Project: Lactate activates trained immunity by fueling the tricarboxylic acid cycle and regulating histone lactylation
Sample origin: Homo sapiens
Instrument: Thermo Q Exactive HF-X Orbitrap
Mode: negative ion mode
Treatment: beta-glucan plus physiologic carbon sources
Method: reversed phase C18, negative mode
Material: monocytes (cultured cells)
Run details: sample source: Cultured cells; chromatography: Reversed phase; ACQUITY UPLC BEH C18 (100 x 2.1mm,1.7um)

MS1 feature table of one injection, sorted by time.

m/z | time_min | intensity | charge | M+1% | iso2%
164.927 | 6.05 | 1.5e4 | - | - | -
277.908 | 6.08 | 1.1e4 | - | - | -
387.238 | 6.09 | 1.1e4 | - | - | -
102.957 | 6.10 | 1.1e5 | - | - | -
253.050 | 6.10 | 3.0e4 | - | - | -
122.025 | 6.11 | 7.9e4 | - | - | -
297.134 | 6.13 | 9.6e3 | - | - | -
145.051 | 6.13 | 1.8e4 | - | - | -
140.986 | 6.15 | 9.9e3 | - | - | -
258.916 | 6.16 | 1.4e4 | - | - | -
174.956 | 6.17 | 1.9e5 | - | - | -
139.113 | 6.17 | 2.1e4 | - | - | -
135.031 | 6.17 | 1.3e4 | - | - | -
223.028 | 6.18 | 1.0e5 | 1 | 5 | 10
183.103 | 6.18 | 6.1e4 | 1 | 10 | -
104.954 | 6.18 | 3.9e4 | - | - | -
241.039 | 6.18 | 2.9e4 | - | - | -
277.015 | 6.18 | 1.1e4 | - | - | -
224.028 | 6.19 | 1.2e4 | - | - | -
145.051 | 6.21 | 1.7e4 | - | - | -
135.031 | 6.21 | 1.0e4 | - | - | -
140.986 | 6.22 | 1.0e4 | - | - | -
152.035 | 6.22 | 4.8e4 | 1 | 8 | -
173.118 | 6.24 | 1.9e4 | - | - | -
187.134 | 6.24 | 1.5e4 | - | - | -
174.956 | 6.24 | 1.9e5 | - | - | -
119.035 | 6.24 | 3.5e4 | - | - | -
380.157 | 6.26 | 1.4e4 | - | - | -
283.155 | 6.28 | 1.1e4 | - | - | -
145.051 | 6.29 | 1.8e4 | - | - | -
102.957 | 6.29 | 1.2e5 | - | - | -
369.228 | 6.29 | 1.9e4 | - | - | -
102.957 | 6.32 | 1.2e5 | - | - | -
122.025 | 6.32 | 7.8e4 | - | - | -
183.103 | 6.32 | 2.0e4 | - | - | -
416.895 | 6.32 | 1.4e4 | - | - | -
165.056 | 6.34 | 1.8e4 | - | - | -
140.986 | 6.36 | 1.1e4 | - | - | -
121.030 | 6.39 | 4.9e4 | 1 | 11 | -
129.976 | 6.40 | 1.1e5 | - | - | -
199.134 | 6.40 | 1.5e4 | - | - | -
88.040 | 6.41 | 5.1e4 | - | - | -
162.839 | 6.41 | 1.3e5 | - | - | -
122.025 | 6.41 | 7.8e4 | - | - | -
111.020 | 6.41 | 5.5e4 | - | - | -
116.072 | 6.41 | 4.4e4 | 1 | 7 | -
161.046 | 6.42 | 5.0e4 | - | - | -
242.943 | 6.42 | 3.4e4 | - | - | -
145.051 | 6.42 | 2.0e4 | - | - | -
129.976 | 6.43 | 9.8e4 | - | - | -
119.947 | 6.43 | 5.9e4 | - | - | -
282.936 | 6.43 | 1.9e4 | - | - | -
102.957 | 6.44 | 1.3e5 | - | - | -
174.956 | 6.46 | 1.7e5 | - | - | -
348.908 | 6.46 | 1.1e4 | - | - | -
145.051 | 6.47 | 2.0e4 | - | - | -
236.096 | 6.47 | 1.1e4 | - | - | -
181.087 | 6.48 | 1.7e4 | - | - | -
242.038 | 6.48 | 1.1e4 | - | - | -
122.025 | 6.49 | 7.6e4 | - | - | -
241.039 | 6.49 | 6.7e4 | 1 | 7 | 10
224.028 | 6.49 | 4.4e4 | - | - | -
173.118 | 6.50 | 5.9e4 | 1 | 10 | -
112.052 | 6.51 | 2.5e5 | - | - | -
129.976 | 6.51 | 1.1e5 | - | - | -
269.045 | 6.52 | 2.4e4 | - | - | -
140.986 | 6.52 | 9.6e3 | - | - | -
151.061 | 6.52 | 9.5e3 | - | - | -
374.241 | 6.54 | 1.3e4 | - | - | -
364.212 | 6.55 | 1.2e4 | - | - | -
391.231 | 6.55 | 1.2e4 | - | - | -
122.025 | 6.57 | 7.4e4 | - | - | -
174.956 | 6.57 | 1.8e5 | - | - | -
135.031 | 6.57 | 1.2e4 | - | - | -
96.960 | 6.58 | 4.5e4 | - | - | -
145.051 | 6.58 | 2.2e4 | - | - | -
119.947 | 6.59 | 5.7e4 | - | - | -
104.954 | 6.59 | 4.3e4 | - | - | -
102.957 | 6.59 | 1.3e5 | - | - | -
273.170 | 6.59 | 1.6e4 | - | - | -
236.078 | 6.59 | 1.4e4 | - | - | -
145.051 | 6.60 | 2.0e4 | - | - | -
188.112 | 6.60 | 1.1e4 | - | - | -
239.129 | 6.64 | 9.8e3 | - | - | -
310.163 | 6.64 | 2.4e4 | 1 | 18 | -
174.956 | 6.66 | 1.7e5 | - | - | -
1023.514 | 6.66 | 1.5e4 | 2 | 85 | -
185.118 | 6.68 | 2.6e4 | - | - | -
211.134 | 6.68 | 9.9e3 | - | - | -
232.044 | 6.69 | 2.1e5 | 1 | 13 | 5
218.059 | 6.70 | 1.3e4 | - | - | -
140.986 | 6.70 | 1.0e4 | - | - | -
161.046 | 6.70 | 4.4e4 | - | - | -
137.991 | 6.70 | 1.2e4 | - | - | -
174.956 | 6.71 | 1.7e5 | - | - | -
102.957 | 6.71 | 1.4e5 | - | - | -
227.129 | 6.71 | 9.3e4 | 1 | 11 | -
185.118 | 6.71 | 8.1e4 | 1 | 11 | -
119.947 | 6.71 | 5.8e4 | - | - | -
243.160 | 6.71 | 5.3e4 | 1 | 13 | -
